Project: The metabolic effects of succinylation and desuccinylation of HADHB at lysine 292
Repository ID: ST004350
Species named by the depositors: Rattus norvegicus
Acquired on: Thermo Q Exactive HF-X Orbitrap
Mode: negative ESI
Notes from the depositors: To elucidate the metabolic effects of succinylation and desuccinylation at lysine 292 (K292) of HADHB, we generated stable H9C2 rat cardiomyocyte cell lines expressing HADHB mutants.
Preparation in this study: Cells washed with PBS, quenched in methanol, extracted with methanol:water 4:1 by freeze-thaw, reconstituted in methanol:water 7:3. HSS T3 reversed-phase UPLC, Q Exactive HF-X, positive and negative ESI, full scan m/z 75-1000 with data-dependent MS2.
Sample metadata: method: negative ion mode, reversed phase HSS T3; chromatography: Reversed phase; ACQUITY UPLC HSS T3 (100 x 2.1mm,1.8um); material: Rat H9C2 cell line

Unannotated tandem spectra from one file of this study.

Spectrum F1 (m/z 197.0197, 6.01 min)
strong (>30%): 197.0205 162.8374
medium (5-30%): 153.1268 160.8415 78.9582 137.0234 178.8838 180.0169 167.0208 126.9036 109.0279 139.9929 116.9269
weak (<5%): 140.0836 179.1073

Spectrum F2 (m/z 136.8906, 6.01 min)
strong (>30%): 136.8909
medium (5-30%): 93.0337
weak (<5%): 108.0207 99.9249 93.0280 78.9578 94.0291 100.9252 109.0280 92.0238

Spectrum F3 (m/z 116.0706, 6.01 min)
strong (>30%): 99.9248
medium (5-30%): 116.0709

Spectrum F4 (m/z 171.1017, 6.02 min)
strong (>30%): 171.1028
medium (5-30%): 89.0231 127.1112
weak (<5%): 127.0758 125.0956 153.0901 136.8619 134.8643 78.9576 99.9249 115.9196 109.0647 59.0127 83.0495 99.0798 57.0336 71.0492 127.9553

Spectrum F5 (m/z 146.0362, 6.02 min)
strong (>30%): 146.0354
weak (<5%): 102.0546 61.9871 128.0331 118.0287 83.0494 68.9747

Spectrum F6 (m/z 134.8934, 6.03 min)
strong (>30%): 134.8943
medium (5-30%): 92.0238
weak (<5%): 107.0355 99.9247 107.0485

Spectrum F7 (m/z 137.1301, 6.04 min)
strong (>30%): 137.1303 93.0338
medium (5-30%): 108.0207 99.9249 78.9578
weak (<5%): 94.0291 109.0280

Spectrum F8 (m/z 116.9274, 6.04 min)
strong (>30%): 116.9270
medium (5-30%): 99.9248
weak (<5%): 100.9252

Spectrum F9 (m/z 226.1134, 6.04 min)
strong (>30%): 144.1109 59.0127
medium (5-30%): 181.1578 145.1133

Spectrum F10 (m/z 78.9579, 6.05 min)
strong (>30%): 78.9577
weak (<5%): 63.9611

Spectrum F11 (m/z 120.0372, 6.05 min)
strong (>30%): 59.0128
medium (5-30%): 61.9870 60.0164 79.9560 93.0337 102.9290

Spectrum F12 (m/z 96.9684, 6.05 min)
strong (>30%): 78.9577
medium (5-30%): 96.9681

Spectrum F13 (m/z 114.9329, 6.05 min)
strong (>30%): 114.9331
medium (5-30%): 97.9306
weak (<5%): 71.0492 59.0127 71.0126

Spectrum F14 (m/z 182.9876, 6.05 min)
strong (>30%): 112.9847 68.9944
medium (5-30%): 139.1116

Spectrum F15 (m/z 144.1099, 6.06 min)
strong (>30%): 144.1108
weak (<5%): 52.9801 62.9625 134.8507 64.9977

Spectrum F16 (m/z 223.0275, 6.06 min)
strong (>30%): 223.0262
medium (5-30%): 74.9894
weak (<5%): 149.0090 206.9969 93.0001

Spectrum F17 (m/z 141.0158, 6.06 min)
strong (>30%): 59.0126

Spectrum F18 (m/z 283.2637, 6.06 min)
strong (>30%): 283.2622
weak (<5%): 59.0128

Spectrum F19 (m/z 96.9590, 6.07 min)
strong (>30%): 78.9577
medium (5-30%): 96.9589

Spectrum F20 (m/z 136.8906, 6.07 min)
strong (>30%): 136.8908
medium (5-30%): 93.0338
weak (<5%): 108.0207 99.9247 93.0280 78.9578 94.0291 92.0235 109.0280

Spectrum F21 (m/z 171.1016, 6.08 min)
strong (>30%): 171.1028
medium (5-30%): 89.0230 127.1112
weak (<5%): 127.0758 99.9248 125.0955 115.9196 153.0900 78.9576 59.0126 136.8621 134.8643 127.9554 109.0644 99.0799 71.0492

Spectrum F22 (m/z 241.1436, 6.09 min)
strong (>30%): 225.0235
medium (5-30%): 223.0259 226.0268 91.0210 197.1541 224.0268

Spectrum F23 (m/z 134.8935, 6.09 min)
strong (>30%): 134.8928
medium (5-30%): 92.0238
weak (<5%): 99.9248 107.0358 107.0482

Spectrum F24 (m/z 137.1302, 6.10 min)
strong (>30%): 137.1303 93.0338
medium (5-30%): 108.0207 99.9248 78.9576
weak (<5%): 94.0291 109.0280

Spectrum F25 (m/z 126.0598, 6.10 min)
strong (>30%): 126.0593
medium (5-30%): 59.0127 83.0494
weak (<5%): 85.0284 55.0180 97.0286 81.0337 99.0438 82.0287 99.0068 61.9567 83.0128

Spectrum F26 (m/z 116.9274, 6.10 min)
strong (>30%): 116.9268
medium (5-30%): 99.9247
weak (<5%): 100.9253

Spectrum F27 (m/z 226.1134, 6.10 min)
strong (>30%): 144.1107 59.0127
medium (5-30%): 181.1576 125.0953 145.1132
weak (<5%): 143.1057

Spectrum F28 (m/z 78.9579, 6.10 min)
strong (>30%): 78.9577
weak (<5%): 63.9616

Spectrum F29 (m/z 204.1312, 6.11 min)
strong (>30%): 144.1108
medium (5-30%): 162.8929 59.0127 161.8933
weak (<5%): 145.1132 143.1074 160.9554

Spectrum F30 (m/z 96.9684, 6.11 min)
strong (>30%): 78.9577
medium (5-30%): 96.9681

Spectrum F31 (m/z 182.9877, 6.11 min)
strong (>30%): 112.9847 68.9944
medium (5-30%): 139.1116

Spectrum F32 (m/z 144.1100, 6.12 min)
strong (>30%): 144.1108
weak (<5%): 52.9814 100.0654 129.9740 88.9158 92.0665 68.9994

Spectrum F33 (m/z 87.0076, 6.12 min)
strong (>30%): 87.0074
medium (5-30%): 59.0127

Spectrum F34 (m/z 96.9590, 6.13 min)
strong (>30%): 78.9577
medium (5-30%): 96.9589

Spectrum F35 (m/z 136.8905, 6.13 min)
strong (>30%): 136.8908
medium (5-30%): 93.0337
weak (<5%): 108.0206 99.9249 93.0280 78.9578 100.9252 94.0291 92.0238 109.0280

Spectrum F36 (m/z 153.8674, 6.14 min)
strong (>30%): 153.8679
medium (5-30%): 59.0128 96.9681 78.9578
weak (<5%): 109.0280 97.9994 96.9589 109.0648 111.0803 82.0289 83.0495 136.9164

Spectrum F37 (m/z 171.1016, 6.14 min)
strong (>30%): 171.1028
medium (5-30%): 89.0231 127.1112
weak (<5%): 127.0758 125.0955 99.9249 153.0899 115.9197 78.9578 109.0647 134.8643 99.0798 59.0128 136.8617 127.9555 71.0490 83.0487

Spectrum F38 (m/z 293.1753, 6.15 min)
strong (>30%): 221.1533 236.1030 220.1469
medium (5-30%): 222.1560 71.0125 192.1144 237.1070

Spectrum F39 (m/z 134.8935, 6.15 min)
strong (>30%): 134.8942
medium (5-30%): 92.0246
weak (<5%): 107.0355 99.9246 107.0484

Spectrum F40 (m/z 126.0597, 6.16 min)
strong (>30%): 126.0593
medium (5-30%): 59.0127 83.0494
weak (<5%): 97.0286 55.0180 83.0128 85.0284 99.0079 69.0332 82.9447 63.9270

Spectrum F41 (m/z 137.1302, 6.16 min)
strong (>30%): 137.1302 93.0338
medium (5-30%): 108.0207 99.9248 78.9578
weak (<5%): 94.0291

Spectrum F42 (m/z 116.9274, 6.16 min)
strong (>30%): 116.9271
medium (5-30%): 99.9249
weak (<5%): 100.9254

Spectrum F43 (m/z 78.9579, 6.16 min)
strong (>30%): 78.9577
weak (<5%): 63.9616

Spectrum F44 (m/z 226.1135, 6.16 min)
strong (>30%): 144.1107 59.0127
medium (5-30%): 181.1576 145.1133
weak (<5%): 78.9577 143.1057

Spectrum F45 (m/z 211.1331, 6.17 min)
strong (>30%): 211.1341 183.1371
medium (5-30%): 167.1436 125.0595 59.0128 78.9578
weak (<5%): 165.1278 151.9175 191.0556 129.0549 151.1107 97.0647 184.1425 168.1456 154.0623 167.1073 181.0380 164.0357

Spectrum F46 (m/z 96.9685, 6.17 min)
strong (>30%): 78.9577
medium (5-30%): 96.9681

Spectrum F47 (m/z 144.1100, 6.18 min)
strong (>30%): 144.1090
weak (<5%): 52.9801 94.0653

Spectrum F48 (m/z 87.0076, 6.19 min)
strong (>30%): 87.0074
weak (<5%): 59.0127

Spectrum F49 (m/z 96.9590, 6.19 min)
strong (>30%): 78.9577
medium (5-30%): 96.9589

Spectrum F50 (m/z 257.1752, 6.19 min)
strong (>30%): 239.1627 257.1738 195.1750
medium (5-30%): 240.1665 116.9271 196.1771
weak (<5%): 221.8405

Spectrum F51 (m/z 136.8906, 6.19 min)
strong (>30%): 136.8908
medium (5-30%): 93.0337
weak (<5%): 108.0207 99.9247 78.9577 93.0270 94.0294

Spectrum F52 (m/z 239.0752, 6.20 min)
strong (>30%): 223.0258
medium (5-30%): 224.0267 91.0209
weak (<5%): 74.9893

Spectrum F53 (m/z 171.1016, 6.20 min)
strong (>30%): 171.1028
medium (5-30%): 89.0231 127.1112
weak (<5%): 127.0759 99.9249 125.0956 153.0900 78.9578 115.9196 59.0127 109.0649 97.0646 99.0799 136.8622 134.8641

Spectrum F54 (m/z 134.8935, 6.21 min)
strong (>30%): 134.8929
medium (5-30%): 92.0239
weak (<5%): 99.9248 107.0357 107.0481

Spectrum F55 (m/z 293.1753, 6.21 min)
strong (>30%): 221.1532 236.1028 220.1468
medium (5-30%): 59.0129 293.1775 192.1143 96.9591 249.1866 222.1557 71.0128 233.1016 237.1065

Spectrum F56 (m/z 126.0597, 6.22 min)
strong (>30%): 126.0592
medium (5-30%): 59.0127 83.0486 85.0284
weak (<5%): 83.0128 82.9447

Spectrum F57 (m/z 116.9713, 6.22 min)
strong (>30%): 99.9248
weak (<5%): 100.9255

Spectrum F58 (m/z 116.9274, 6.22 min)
strong (>30%): 116.9269
medium (5-30%): 99.9247
weak (<5%): 100.9253

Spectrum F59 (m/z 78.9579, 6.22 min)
strong (>30%): 78.9577
weak (<5%): 63.9616

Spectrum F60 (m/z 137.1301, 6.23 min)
strong (>30%): 137.1303 93.0338
medium (5-30%): 108.0206 99.9247 78.9578
weak (<5%): 94.0291 109.0280
